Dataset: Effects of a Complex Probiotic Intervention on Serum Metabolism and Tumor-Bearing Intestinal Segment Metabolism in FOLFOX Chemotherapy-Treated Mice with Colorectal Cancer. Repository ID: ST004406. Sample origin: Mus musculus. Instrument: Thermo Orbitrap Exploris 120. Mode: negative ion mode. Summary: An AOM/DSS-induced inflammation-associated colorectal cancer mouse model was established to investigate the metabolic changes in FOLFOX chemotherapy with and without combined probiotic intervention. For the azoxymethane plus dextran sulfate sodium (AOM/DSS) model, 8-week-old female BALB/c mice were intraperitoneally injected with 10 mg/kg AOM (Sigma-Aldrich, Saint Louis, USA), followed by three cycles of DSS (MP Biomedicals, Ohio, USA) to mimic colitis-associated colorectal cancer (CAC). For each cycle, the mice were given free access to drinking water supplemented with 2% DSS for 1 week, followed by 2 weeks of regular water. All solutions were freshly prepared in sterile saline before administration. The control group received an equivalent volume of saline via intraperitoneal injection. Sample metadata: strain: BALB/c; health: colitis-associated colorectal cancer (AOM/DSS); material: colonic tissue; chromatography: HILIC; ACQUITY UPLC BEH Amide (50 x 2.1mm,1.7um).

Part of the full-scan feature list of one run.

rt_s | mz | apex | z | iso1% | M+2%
153 | 275.072 | 1.5e5 | - | - | -
153 | 253.216 | 1.0e6 | - | - | -
153 | 439.192 | 7.6e5 | 1 | 19 | -
153 | 338.117 | 5.2e5 | - | - | -
153 | 361.222 | 4.0e5 | 1 | 17 | -
153 | 392.118 | 3.4e5 | - | - | -
153 | 410.129 | 3.0e5 | - | - | -
153 | 131.034 | 2.7e5 | - | - | -
153 | 481.202 | 2.3e5 | - | - | -
153 | 354.101 | 2.3e5 | - | - | -
153 | 299.185 | 2.2e5 | - | - | -
153 | 421.257 | 1.9e5 | - | - | -
154 | 278.113 | 1.2e6 | 1 | 15 | -
154 | 285.093 | 2.7e5 | - | - | -
154 | 346.160 | 2.2e5 | - | - | -
154 | 99.006 | 2.0e5 | - | - | -
154 | 398.165 | 1.6e5 | - | - | -
154 | 241.046 | 1.5e5 | - | - | -
155 | 385.160 | 1.5e6 | 1 | 17 | -
155 | 103.003 | 9.9e5 | - | - | -
155 | 144.030 | 9.4e5 | - | - | -
155 | 126.019 | 5.9e5 | - | - | -
155 | 275.033 | 3.2e5 | - | - | -
155 | 247.165 | 2.4e5 | - | - | -
155 | 102.056 | 2.2e5 | - | - | -
155 | 281.013 | 1.9e5 | - | - | -
155 | 113.035 | 1.8e5 | - | - | -
155 | 202.071 | 1.8e5 | - | - | -
155 | 128.071 | 1.8e5 | - | - | -
155 | 344.134 | 1.3e6 | - | - | -
155 | 363.191 | 1.0e6 | 1 | 22 | -
155 | 133.050 | 9.9e5 | - | - | -
155 | 335.142 | 4.5e5 | - | - | -
155 | 235.075 | 4.3e5 | - | - | -
155 | 427.170 | 3.6e5 | 1 | 38 | -
155 | 342.118 | 3.0e5 | - | - | -
155 | 146.045 | 2.3e5 | - | - | -
156 | 155.020 | 1.4e6 | 1 | 4 | -
156 | 244.082 | 1.2e6 | 1 | 14 | -
156 | 282.251 | 1.1e6 | - | - | -
156 | 119.034 | 9.4e5 | - | - | -
156 | 327.191 | 7.2e5 | - | - | -
156 | 330.166 | 4.1e5 | - | - | -
156 | 113.024 | 3.3e5 | - | - | -
156 | 296.226 | 2.5e5 | - | - | -
156 | 159.029 | 2.3e5 | - | - | -
156 | 353.192 | 1.8e5 | - | - | -
157 | 351.176 | 1.6e6 | 1 | 18 | -
157 | 296.181 | 1.6e6 | - | - | -
157 | 262.092 | 9.9e5 | 1 | 12 | -
157 | 189.066 | 9.4e5 | - | - | -
157 | 208.118 | 7.9e5 | - | - | -
157 | 393.186 | 6.7e5 | - | - | -
157 | 308.134 | 6.3e5 | - | - | -
157 | 227.139 | 6.2e5 | 1 | 13 | -
157 | 225.108 | 6.0e5 | - | - | -
157 | 99.008 | 6.0e5 | - | - | -
157 | 398.264 | 5.7e5 | - | - | -
157 | 177.040 | 5.1e5 | - | - | -
157 | 130.093 | 4.7e5 | - | - | -
157 | 130.092 | 4.3e5 | - | - | -
157 | 251.124 | 3.1e5 | - | - | -
157 | 188.082 | 3.0e5 | - | - | -
157 | 548.374 | 2.6e5 | - | - | -
157 | 226.074 | 2.5e5 | - | - | -
157 | 321.129 | 2.4e5 | - | - | -
157 | 340.160 | 2.3e5 | - | - | -
157 | 322.113 | 2.3e5 | - | - | -
157 | 233.113 | 2.1e5 | - | - | -
157 | 337.043 | 2.0e5 | - | - | -
157 | 268.121 | 1.7e5 | - | - | -
157 | 143.034 | 1.7e5 | - | - | -
157 | 231.098 | 1.7e5 | - | - | -
157 | 304.150 | 1.6e5 | - | - | -
157 | 413.289 | 1.5e5 | - | - | -
157 | 212.090 | 1.5e6 | - | - | -
157 | 278.087 | 1.0e6 | 1 | 14 | -
157 | 154.036 | 8.1e5 | - | - | -
157 | 323.117 | 4.7e5 | - | - | -
157 | 209.066 | 4.6e5 | - | - | -
157 | 283.163 | 4.2e5 | - | - | -
157 | 260.077 | 4.1e5 | - | - | -
157 | 130.081 | 4.0e5 | - | - | -
157 | 239.076 | 3.7e5 | - | - | -
157 | 419.174 | 2.8e5 | - | - | -
157 | 102.019 | 2.8e5 | - | - | -
157 | 88.004 | 2.6e5 | - | - | -
157 | 215.064 | 2.5e5 | - | - | -
157 | 304.095 | 2.4e5 | - | - | -
157 | 138.042 | 2.4e5 | - | - | -
157 | 299.136 | 2.4e5 | - | - | -
157 | 423.272 | 2.2e5 | - | - | -
157 | 236.077 | 1.9e5 | - | - | -
157 | 343.171 | 1.9e5 | - | - | -
157 | 359.150 | 1.9e5 | - | - | -
157 | 176.056 | 1.6e5 | - | - | -
157 | 198.089 | 1.5e5 | - | - | -
158 | 116.035 | 1.9e6 | - | - | -
158 | 181.047 | 1.6e6 | 1 | 5 | -
158 | 139.026 | 8.8e5 | - | - | -
